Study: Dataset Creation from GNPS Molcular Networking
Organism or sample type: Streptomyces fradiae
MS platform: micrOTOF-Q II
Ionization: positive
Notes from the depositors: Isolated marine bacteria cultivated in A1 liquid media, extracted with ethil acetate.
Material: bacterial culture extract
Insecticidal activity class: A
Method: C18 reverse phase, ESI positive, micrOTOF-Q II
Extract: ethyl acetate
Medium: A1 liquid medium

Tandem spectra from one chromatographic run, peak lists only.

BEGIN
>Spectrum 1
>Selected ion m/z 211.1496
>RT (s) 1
90.0412 : 129
91.0389 : 151
93.9916 : 25
98.0556 : 569
98.8894 : 41
99.0604 : 151
104.0485 : 145
110.0600 : 66
112.0245 : 116
112.8433 : 28
113.9638 : 25
114.0943 : 456
115.0504 : 1000
116.0547 : 283
117.0574 : 233
127.0479 : 226
127.1042 : 116
132.0717 : 110
140.0527 : 104
142.0825 : 44
154.1081 : 85
167.0638 : 116
169.0786 : 107
183.1481 : 88
END

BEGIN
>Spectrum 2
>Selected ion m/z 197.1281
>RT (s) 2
91.0472 : 533
95.0460 : 410
98.0567 : 287
100.0784 : 394
107.0485 : 590
108.0210 : 303
108.0739 : 369
109.0652 : 664
112.0485 : 369
114.1322 : 156
115.0591 : 123
122.0667 : 369
124.0453 : 426
124.1090 : 1000
130.9438 : 107
137.1302 : 336
141.1271 : 82
169.0549 : 139
END

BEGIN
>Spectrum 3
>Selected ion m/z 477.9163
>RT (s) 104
95.0799 : 220
211.0592 : 251
266.0439 : 277
269.1793 : 264
287.1053 : 245
289.9321 : 484
294.9343 : 245
319.0475 : 239
322.2027 : 302
324.8799 : 277
333.2534 : 258
336.8925 : 214
338.0081 : 346
341.9479 : 220
376.9537 : 264
378.9157 : 1000
385.0942 : 258
395.0484 : 271
396.9207 : 579
407.9455 : 277
408.9762 : 251
410.9568 : 226
417.1471 : 208
430.9035 : 358
439.0915 : 271
453.9506 : 264
454.8917 : 226
472.8976 : 220
END

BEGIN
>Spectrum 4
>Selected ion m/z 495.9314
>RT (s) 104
147.9346 : 220
260.9102 : 264
271.0146 : 275
287.0615 : 181
288.0547 : 242
308.0322 : 236
321.8839 : 253
324.9046 : 264
338.8990 : 209
339.2085 : 198
348.0103 : 225
367.0404 : 203
375.0172 : 181
378.9229 : 1000
379.9666 : 225
380.1440 : 236
383.0618 : 236
397.0143 : 181
399.1388 : 203
401.9344 : 198
418.8736 : 258
428.9033 : 214
429.9697 : 209
445.1308 : 203
448.9289 : 187
455.1530 : 220
472.8944 : 269
493.2170 : 203
END

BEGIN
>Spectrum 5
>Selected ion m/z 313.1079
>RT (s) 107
95.0473 : 291
112.9314 : 982
134.0159 : 654
170.0070 : 727
173.1602 : 436
247.9138 : 291
272.9536 : 418
273.1161 : 745
279.1023 : 909
283.0579 : 382
285.1167 : 545
287.8509 : 345
290.9872 : 582
292.8268 : 327
294.1068 : 873
295.0375 : 1000
303.1698 : 255
304.2168 : 273
END

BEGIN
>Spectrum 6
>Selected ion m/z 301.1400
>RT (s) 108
97.0464 : 427
102.0437 : 219
133.1016 : 375
299.3186 : 365
301.1417 : 1000
END

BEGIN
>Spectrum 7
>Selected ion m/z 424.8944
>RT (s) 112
277.1075 : 568
284.0274 : 189
288.9191 : 1000
289.1378 : 200
289.9301 : 642
301.1303 : 400
330.1635 : 505
342.8705 : 358
343.1728 : 421
359.1163 : 221
359.6967 : 84
365.1757 : 84
423.0252 : 116
END

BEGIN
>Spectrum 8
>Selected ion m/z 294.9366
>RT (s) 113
98.9792 : 300
109.0692 : 1000
112.0443 : 533
122.0713 : 344
123.0778 : 467
127.0631 : 433
211.9364 : 178
249.0517 : 178
255.9653 : 355
258.0898 : 367
260.1098 : 422
277.8595 : 178
279.1135 : 322
END

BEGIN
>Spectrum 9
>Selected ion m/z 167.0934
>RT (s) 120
46.9040 : 123
81.0398 : 247
82.0429 : 241
94.0104 : 302
94.0618 : 580
95.0488 : 407
96.0290 : 68
105.0476 : 432
106.0603 : 568
107.0689 : 457
108.0407 : 290
109.0671 : 766
110.0650 : 661
117.0558 : 253
119.0722 : 222
122.0610 : 1000
123.0714 : 469
123.9287 : 68
124.0771 : 253
125.0713 : 648
126.0645 : 284
134.0617 : 154
139.1012 : 198
148.0753 : 271
165.0887 : 278
END

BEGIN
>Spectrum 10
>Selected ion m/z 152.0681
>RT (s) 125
92.0394 : 247
93.0538 : 133
94.0542 : 313
96.0450 : 506
97.0342 : 133
98.0693 : 120
99.0299 : 63
102.9483 : 54
107.0631 : 114
107.1424 : 66
108.9306 : 85
109.0317 : 468
110.0525 : 1000
111.0403 : 908
111.9465 : 66
112.0536 : 136
112.8431 : 133
117.0552 : 199
136.0731 : 253
139.0573 : 301
147.8104 : 41
END

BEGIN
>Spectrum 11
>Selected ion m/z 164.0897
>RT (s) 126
90.0226 : 138
92.9956 : 78
93.0545 : 612
94.0612 : 388
95.0511 : 336
103.0498 : 336
105.0469 : 612
106.0569 : 250
108.0428 : 500
109.9791 : 103
117.0612 : 276
119.0623 : 328
120.0430 : 724
121.0446 : 276
122.0259 : 138
123.0604 : 224
123.1175 : 345
124.0609 : 595
131.0658 : 276
132.0971 : 181
133.0528 : 241
136.0498 : 388
144.9555 : 86
146.0721 : 1000
147.0980 : 129
149.1085 : 310
END

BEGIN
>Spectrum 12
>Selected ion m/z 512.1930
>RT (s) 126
136.0609 : 907
137.0604 : 76
267.1338 : 24
268.1042 : 1000
269.1052 : 132
270.1132 : 24
END

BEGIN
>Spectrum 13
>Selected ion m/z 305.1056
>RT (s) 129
92.0558 : 190
97.0240 : 214
100.0559 : 87
106.0647 : 109
107.0513 : 135
108.0410 : 301
109.0319 : 94
110.0770 : 355
110.9923 : 129
113.0333 : 105
123.0774 : 126
124.0810 : 240
132.0381 : 81
134.0508 : 92
135.0572 : 94
139.0928 : 78
140.0754 : 98
146.0834 : 81
162.0608 : 89
248.1057 : 94
258.1132 : 126
260.1358 : 126
277.1150 : 1000
278.1068 : 270
286.1137 : 179
287.1135 : 120
288.0759 : 144
303.1506 : 120
END

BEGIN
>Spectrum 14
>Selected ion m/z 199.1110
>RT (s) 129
91.0476 : 375
91.1127 : 65
93.0442 : 239
94.0640 : 217
95.0503 : 49
97.0730 : 342
103.0468 : 321
105.0505 : 179
107.0414 : 185
108.0600 : 658
109.0813 : 261
112.0452 : 179
115.0449 : 207
118.1508 : 71
119.0517 : 745
120.0423 : 196
121.0723 : 397
122.0512 : 190
125.0746 : 658
130.0658 : 815
133.0951 : 152
136.0708 : 174
138.0553 : 228
152.0758 : 234
153.1017 : 1000
181.1046 : 185
197.1342 : 212
END

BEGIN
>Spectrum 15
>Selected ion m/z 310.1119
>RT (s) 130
82.0701 : 125
88.9576 : 150
97.0227 : 143
98.0584 : 221
107.0937 : 118
108.0381 : 199
110.0394 : 199
114.0835 : 134
118.1045 : 112
119.0350 : 327
120.0336 : 162
123.1260 : 134
124.0262 : 100
124.0653 : 103
127.0940 : 408
130.0657 : 122
132.0808 : 112
136.0625 : 788
137.0507 : 224
138.1030 : 109
155.0783 : 1000
208.9166 : 103
277.1115 : 137
279.1251 : 134
292.1484 : 206
293.1601 : 349
295.0496 : 146
308.1006 : 125
END

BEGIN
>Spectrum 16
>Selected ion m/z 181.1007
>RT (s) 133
93.0518 : 442
94.9860 : 316
95.0567 : 758
96.0292 : 495
99.0108 : 474
104.0450 : 221
106.0472 : 442
107.0580 : 1000
108.0388 : 474
110.0719 : 379
118.0590 : 505
120.0503 : 600
122.0542 : 853
123.0487 : 158
125.0688 : 411
136.0244 : 411
136.1033 : 305
END

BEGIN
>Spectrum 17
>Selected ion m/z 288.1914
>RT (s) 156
97.0697 : 31
99.0852 : 40
105.0654 : 12
109.0632 : 35
110.0446 : 34
111.0375 : 13
111.0965 : 13
112.0838 : 19
113.1346 : 17
117.0759 : 13
118.0905 : 27
119.0490 : 28
122.0645 : 27
123.0519 : 15
124.0406 : 15
126.0790 : 25
135.0690 : 14
137.0451 : 86
140.0650 : 22
154.0453 : 15
154.1022 : 13
155.8416 : 12
269.1885 : 11
270.1787 : 136
271.1677 : 34
272.0968 : 23
286.1438 : 25
288.1922 : 1000
END

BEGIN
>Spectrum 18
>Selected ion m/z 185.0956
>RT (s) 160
93.0361 : 242
94.0624 : 734
95.0507 : 403
96.0552 : 314
97.0249 : 282
98.0046 : 234
104.0434 : 306
105.0520 : 56
107.0544 : 282
108.0784 : 387
109.9425 : 129
111.0810 : 976
114.0439 : 145
117.0879 : 323
119.0532 : 1000
123.0719 : 314
124.0153 : 290
126.1108 : 339
127.0542 : 476
130.1486 : 274
137.0723 : 194
170.0719 : 234
182.8197 : 153
END

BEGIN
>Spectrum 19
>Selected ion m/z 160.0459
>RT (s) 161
99.0117 : 214
100.0206 : 607
112.0198 : 289
128.0104 : 665
129.0224 : 1000
130.0590 : 220
160.0458 : 243
END

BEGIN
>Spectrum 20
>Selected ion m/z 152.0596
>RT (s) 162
73.9326 : 41
91.9734 : 87
93.0368 : 238
96.0290 : 256
106.0639 : 244
107.0846 : 215
108.0490 : 297
108.9598 : 81
109.0508 : 116
110.0331 : 1000
111.0389 : 244
119.0672 : 145
121.1231 : 105
123.0489 : 279
123.0968 : 227
125.0668 : 250
133.0520 : 250
139.0615 : 157
END

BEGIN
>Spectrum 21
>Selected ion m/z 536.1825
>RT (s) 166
136.0623 : 420
137.0469 : 214
268.1041 : 1000
269.1026 : 158
270.1098 : 39
END

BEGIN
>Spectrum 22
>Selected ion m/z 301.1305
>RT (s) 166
91.0445 : 40
92.0453 : 39
93.0420 : 77
97.0251 : 52
98.0558 : 54
106.0273 : 28
109.0493 : 73
110.0718 : 224
117.0558 : 42
122.0990 : 46
129.0668 : 39
136.0853 : 30
139.0833 : 49
153.0648 : 57
155.0812 : 41
163.0860 : 36
164.0995 : 38
255.1506 : 42
259.0851 : 32
260.9537 : 45
267.1877 : 39
273.1274 : 105
282.0940 : 42
283.0767 : 81
284.0982 : 53
284.1762 : 44
299.1042 : 76
301.1270 : 1000
END

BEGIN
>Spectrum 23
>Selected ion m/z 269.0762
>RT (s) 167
109.0469 : 40
110.0362 : 70
119.0332 : 272
120.0355 : 26
136.0603 : 1000
137.0502 : 253
138.0483 : 22
END

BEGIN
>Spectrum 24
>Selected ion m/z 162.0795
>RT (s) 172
91.0286 : 1000
95.0315 : 434
104.0336 : 132
105.0712 : 934
106.0334 : 513
107.0338 : 118
108.0521 : 710
118.0455 : 526
120.0476 : 895
122.0816 : 750
135.0602 : 790
136.0545 : 566
139.0304 : 290
141.0682 : 566
145.9670 : 145
149.0728 : 355
END

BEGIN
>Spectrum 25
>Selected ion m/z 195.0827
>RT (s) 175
94.0580 : 303
95.0788 : 162
95.1202 : 162
98.0635 : 515
99.0862 : 798
104.0494 : 414
105.0501 : 545
106.0612 : 263
107.0594 : 636
108.0605 : 858
109.0656 : 657
110.0447 : 313
111.0323 : 313
115.0488 : 344
117.0705 : 404
123.0759 : 232
124.1067 : 858
124.8536 : 172
124.9252 : 121
125.0707 : 1000
127.0132 : 242
128.0540 : 323
129.0411 : 424
141.1090 : 404
150.0811 : 141
153.0764 : 424
154.0649 : 535
158.0864 : 748
END

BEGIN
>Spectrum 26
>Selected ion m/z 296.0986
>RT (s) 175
94.0637 : 275
97.0300 : 139
99.0545 : 112
109.0667 : 365
110.0582 : 103
112.0354 : 115
113.0127 : 148
114.0959 : 112
115.0401 : 103
119.0751 : 109
120.0792 : 320
121.0719 : 151
124.0745 : 103
125.0672 : 214
136.0701 : 127
137.0433 : 275
138.0631 : 172
144.1002 : 127
149.0382 : 127
149.0947 : 136
167.0556 : 124
260.0786 : 166
263.0841 : 136
277.0802 : 148
278.0898 : 1000
279.0821 : 254
279.2247 : 224
296.1002 : 511
END

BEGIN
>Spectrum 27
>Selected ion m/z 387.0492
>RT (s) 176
101.0659 : 354
107.0437 : 262
109.0221 : 305
111.0465 : 404
123.0664 : 270
125.0750 : 1000
127.0456 : 284
138.0966 : 369
150.1322 : 326
235.0397 : 284
245.0158 : 298
245.1057 : 262
253.0955 : 291
260.0779 : 354
261.1253 : 454
268.0264 : 347
269.0142 : 340
297.0967 : 312
299.0564 : 496
300.0251 : 255
301.0506 : 461
301.2047 : 270
304.1821 : 270
317.0577 : 312
321.0375 : 255
322.1272 : 262
345.1789 : 354
385.3219 : 418
END

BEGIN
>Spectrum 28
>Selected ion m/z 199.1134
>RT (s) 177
91.0408 : 190
93.0354 : 222
94.0596 : 249
97.0739 : 181
98.0584 : 303
99.0775 : 204
100.0666 : 366
106.0617 : 154
107.0587 : 484
108.0770 : 389
109.0775 : 172
110.0835 : 172
111.1283 : 86
113.0690 : 190
114.0896 : 186
115.0435 : 217
116.0568 : 262
124.9869 : 122
125.0674 : 1000
128.0713 : 167
137.0605 : 127
138.0491 : 285
149.0806 : 136
153.0592 : 208
197.1114 : 86
END

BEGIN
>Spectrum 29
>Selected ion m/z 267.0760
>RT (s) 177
86.0493 : 35
94.0524 : 23
95.0464 : 38
103.0477 : 32
106.0606 : 24
109.0454 : 58
110.0307 : 73
117.0450 : 40
118.0372 : 37
119.0329 : 600
120.0374 : 25
123.0738 : 34
135.0292 : 41
136.0603 : 1000
137.0617 : 160
138.0761 : 29
153.0432 : 23
END

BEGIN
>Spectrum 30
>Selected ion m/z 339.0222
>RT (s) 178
91.0382 : 301
93.0519 : 227
95.0487 : 267
99.0514 : 239
105.8927 : 216
109.0689 : 244
116.0421 : 210
122.0588 : 330
123.0988 : 222
124.0724 : 284
125.0668 : 1000
127.0786 : 170
130.0599 : 188
131.0558 : 233
135.0546 : 273
136.0607 : 426
144.9931 : 182
146.0630 : 341
155.0869 : 159
162.0751 : 165
164.9957 : 193
167.0828 : 182
255.0096 : 284
291.0991 : 216
301.0953 : 227
312.0570 : 261
322.1288 : 165
337.1299 : 250
END

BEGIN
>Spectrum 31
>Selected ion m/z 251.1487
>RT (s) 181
93.0362 : 131
94.0375 : 153
95.0506 : 161
97.0721 : 46
104.0489 : 92
104.9932 : 49
105.0616 : 61
106.0559 : 44
107.0637 : 123
108.0528 : 93
109.0469 : 238
110.0679 : 1000
111.0589 : 51
112.0300 : 51
114.0519 : 47
119.0409 : 245
123.0768 : 119
124.0509 : 134
127.0465 : 549
132.0595 : 45
133.0429 : 52
133.9670 : 52
134.0666 : 51
136.0583 : 368
137.0521 : 117
138.0164 : 55
143.0615 : 49
148.0889 : 45
END

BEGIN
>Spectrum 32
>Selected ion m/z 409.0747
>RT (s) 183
97.9608 : 224
100.9989 : 235
109.0755 : 219
111.0812 : 245
123.0610 : 230
126.0624 : 291
136.0647 : 525
161.9663 : 219
245.0432 : 214
253.1097 : 240
267.1112 : 209
283.9905 : 250
294.0411 : 408
296.0338 : 342
303.1016 : 219
307.1010 : 393
308.0197 : 388
316.1775 : 204
325.1610 : 296
336.1109 : 377
337.0409 : 230
341.0549 : 204
363.0954 : 393
371.1310 : 250
378.0787 : 224
380.1125 : 214
381.0779 : 1000
382.0699 : 235
END

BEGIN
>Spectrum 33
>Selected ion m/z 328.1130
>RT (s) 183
94.0439 : 47
97.0308 : 27
100.0726 : 46
108.0519 : 57
112.0316 : 45
112.0700 : 45
121.1002 : 38
125.1085 : 48
132.0835 : 39
138.0589 : 151
163.0487 : 55
246.1511 : 44
250.0059 : 21
259.0761 : 36
263.1284 : 42
263.2521 : 21
270.0970 : 26
280.1505 : 35
291.0418 : 29
294.0708 : 45
295.1498 : 32
296.0775 : 103
297.0721 : 60
305.0979 : 28
311.2074 : 19
311.7006 : 23
312.0848 : 47
328.1140 : 1000
END

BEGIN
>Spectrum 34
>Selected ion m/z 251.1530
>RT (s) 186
92.0138 : 25
93.0401 : 169
94.0329 : 42
95.0534 : 47
97.0269 : 28
101.0617 : 31
106.0756 : 22
107.0616 : 54
108.0458 : 42
109.0518 : 38
110.0710 : 1000
111.0555 : 47
113.0319 : 31
117.0522 : 24
119.0357 : 315
120.0363 : 48
134.0785 : 22
136.0624 : 853
137.0525 : 103
223.1442 : 20
249.1057 : 28
251.1493 : 129
END

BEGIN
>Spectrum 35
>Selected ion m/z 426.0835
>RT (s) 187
108.0576 : 461
109.0755 : 219
110.0670 : 485
131.0796 : 243
135.0569 : 278
136.0564 : 1000
137.0692 : 320
215.0212 : 266
237.0779 : 284
249.0113 : 266
253.0533 : 260
255.1095 : 284
264.1407 : 219
271.0469 : 704
272.0280 : 580
273.0255 : 284
281.1194 : 290
292.9530 : 249
294.1178 : 272
296.1882 : 296
313.0342 : 385
340.2200 : 260
341.0581 : 308
352.0295 : 367
362.0759 : 243
380.0541 : 243
412.0946 : 272
424.1924 : 266
END

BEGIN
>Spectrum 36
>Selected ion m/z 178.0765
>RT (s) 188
93.0497 : 410
94.0611 : 1000
95.0451 : 410
97.0591 : 291
105.0383 : 769
106.0704 : 214
108.0513 : 282
109.0472 : 393
110.0522 : 367
117.0624 : 282
118.0604 : 444
120.0571 : 222
121.0527 : 410
123.0599 : 436
123.1089 : 427
132.0753 : 521
133.0766 : 350
134.0583 : 333
135.8690 : 145
END

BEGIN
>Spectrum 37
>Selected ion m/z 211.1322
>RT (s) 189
96.0740 : 54
97.0401 : 70
98.0537 : 264
106.0617 : 537
107.0608 : 112
108.0457 : 128
109.0722 : 87
110.0577 : 63
111.0511 : 139
113.0344 : 80
114.0775 : 146
115.0523 : 631
116.0578 : 72
123.0627 : 49
124.0741 : 92
125.0625 : 74
128.0674 : 94
134.0599 : 1000
136.1338 : 61
137.0624 : 132
138.1253 : 110
139.0478 : 116
140.0668 : 152
151.0284 : 94
152.0740 : 316
154.0651 : 58
193.0692 : 87
209.0926 : 81
END

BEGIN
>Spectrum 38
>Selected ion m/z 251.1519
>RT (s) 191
93.0421 : 82
94.0373 : 84
95.0603 : 33
107.0550 : 39
108.0468 : 45
109.0551 : 43
110.0706 : 755
111.0741 : 43
119.0353 : 343
120.0399 : 29
136.0602 : 1000
137.0502 : 137
138.0635 : 21
END

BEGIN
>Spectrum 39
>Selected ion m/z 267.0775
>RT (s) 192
94.0336 : 165
95.0413 : 71
99.0810 : 170
106.0631 : 254
108.0436 : 205
109.0861 : 112
112.0451 : 45
119.0313 : 201
119.1605 : 58
120.0492 : 121
121.0562 : 192
123.0722 : 179
124.0718 : 152
132.0961 : 49
135.9742 : 22
136.0611 : 1000
136.9135 : 58
137.0311 : 45
138.0612 : 183
140.1593 : 58
155.0863 : 205
169.0759 : 174
173.0530 : 192
256.0102 : 49
END

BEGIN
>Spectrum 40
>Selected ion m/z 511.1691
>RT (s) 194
98.0926 : 28
108.0482 : 34
110.0196 : 51
122.0674 : 33
123.0767 : 85
136.0590 : 217
137.0597 : 28
251.1422 : 33
253.1198 : 33
264.0805 : 48
267.0781 : 1000
268.0975 : 292
269.1013 : 52
271.1017 : 27
280.0509 : 29
281.0866 : 31
282.1047 : 44
283.0659 : 47
296.0862 : 41
302.1377 : 29
309.0762 : 42
312.0249 : 36
315.0666 : 28
341.1473 : 26
364.0696 : 29
393.1217 : 28
415.0662 : 28
467.1393 : 29
END

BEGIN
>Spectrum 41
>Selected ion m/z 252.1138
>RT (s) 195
93.0373 : 46
94.0376 : 43
109.0493 : 88
110.0698 : 402
111.0723 : 26
119.0337 : 500
136.0605 : 1000
137.0564 : 144
END

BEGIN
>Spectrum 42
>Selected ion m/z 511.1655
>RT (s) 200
111.0615 : 21
119.0342 : 20
123.0746 : 57
125.0104 : 21
136.0621 : 117
267.0763 : 1000
268.0915 : 251
269.0909 : 52
303.0391 : 20
317.0266 : 28
332.0103 : 20
END

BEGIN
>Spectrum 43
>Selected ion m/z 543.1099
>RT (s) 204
109.0521 : 165
123.0900 : 220
125.0642 : 465
136.0595 : 1000
253.0326 : 168
267.0709 : 348
268.0009 : 165
279.1396 : 179
280.0929 : 315
282.1249 : 414
284.0493 : 157
285.0820 : 168
296.0902 : 901
297.0904 : 465
298.1270 : 337
299.1163 : 271
300.1367 : 396
300.9927 : 165
301.1223 : 220
302.1116 : 304
303.1246 : 300
309.7421 : 179
318.0274 : 176
400.0388 : 190
451.0581 : 216
481.1089 : 209
500.0912 : 176
532.4717 : 157
END

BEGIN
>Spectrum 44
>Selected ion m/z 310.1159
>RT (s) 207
95.0726 : 103
97.0198 : 95
101.0029 : 130
106.0462 : 289
107.0603 : 1000
108.0602 : 200
112.9542 : 95
113.0449 : 90
119.0244 : 105
124.0764 : 117
126.0533 : 105
127.0360 : 223
135.0494 : 457
136.0621 : 384
138.0967 : 76
263.0676 : 59
274.1106 : 88
274.3289 : 59
275.1092 : 59
277.0686 : 93
280.1110 : 64
282.0973 : 95
285.0569 : 105
287.0152 : 110
292.1410 : 59
293.1421 : 274
299.0387 : 105
308.1408 : 200
END

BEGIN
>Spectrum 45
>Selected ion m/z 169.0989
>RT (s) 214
94.0625 : 222
97.0687 : 169
97.9837 : 26
98.0580 : 1000
99.0583 : 772
107.0516 : 58
113.1021 : 238
114.0889 : 243
124.0771 : 291
126.0695 : 296
151.0769 : 132
155.0834 : 360
END

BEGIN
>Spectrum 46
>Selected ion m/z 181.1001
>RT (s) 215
92.0419 : 175
93.0511 : 526
104.0437 : 454
105.0650 : 289
107.0580 : 361
108.0586 : 227
111.1313 : 103
118.0621 : 454
119.0579 : 732
120.0042 : 113
120.0695 : 423
121.0745 : 371
122.0083 : 351
122.0793 : 268
125.0662 : 1000
133.0683 : 381
138.0880 : 62
142.0401 : 526
152.1100 : 330
155.1284 : 392
162.0740 : 258
165.0765 : 289
179.0755 : 289
END

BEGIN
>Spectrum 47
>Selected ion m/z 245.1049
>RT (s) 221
98.0570 : 123
99.0506 : 25
103.0480 : 23
108.0473 : 24
109.0431 : 33
110.0231 : 66
117.0560 : 24
125.0694 : 1000
126.0712 : 92
127.0483 : 235
128.0552 : 21
181.1003 : 335
182.1029 : 28
END

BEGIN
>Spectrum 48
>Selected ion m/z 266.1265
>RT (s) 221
92.0230 : 102
98.0516 : 145
99.0812 : 97
103.0435 : 196
106.0407 : 151
107.0503 : 760
108.0613 : 240
109.0457 : 352
110.0486 : 89
113.0635 : 370
115.0519 : 189
119.0442 : 41
121.0248 : 84
123.0741 : 140
124.0663 : 54
125.1614 : 77
133.0532 : 612
136.0599 : 365
139.0942 : 82
144.0343 : 54
150.0802 : 1000
151.0787 : 143
160.0794 : 148
263.7209 : 26
264.1172 : 148
END

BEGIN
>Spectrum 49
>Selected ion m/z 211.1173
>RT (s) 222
91.0497 : 99
95.0611 : 104
96.0505 : 119
97.9482 : 40
98.0552 : 1000
99.0538 : 88
105.0581 : 106
107.0572 : 91
108.0619 : 68
108.9918 : 131
110.0902 : 114
114.0581 : 328
115.0516 : 608
121.0690 : 68
124.0995 : 197
125.0152 : 93
125.0794 : 93
131.0732 : 121
134.0761 : 91
141.0430 : 104
146.0693 : 66
147.9591 : 129
153.0625 : 78
155.0722 : 35
155.1437 : 114
165.1062 : 93
169.0735 : 225
183.1472 : 51
END

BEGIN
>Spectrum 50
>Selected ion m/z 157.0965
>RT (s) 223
93.0359 : 396
100.0117 : 129
100.0681 : 604
102.0482 : 336
107.0504 : 379
112.0723 : 354
113.0775 : 190
116.0648 : 1000
118.0618 : 172
END

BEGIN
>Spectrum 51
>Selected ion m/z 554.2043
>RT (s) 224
115.0376 : 21
127.0363 : 35
136.0595 : 583
137.0598 : 27
310.1147 : 1000
311.1150 : 154
312.1116 : 25
END
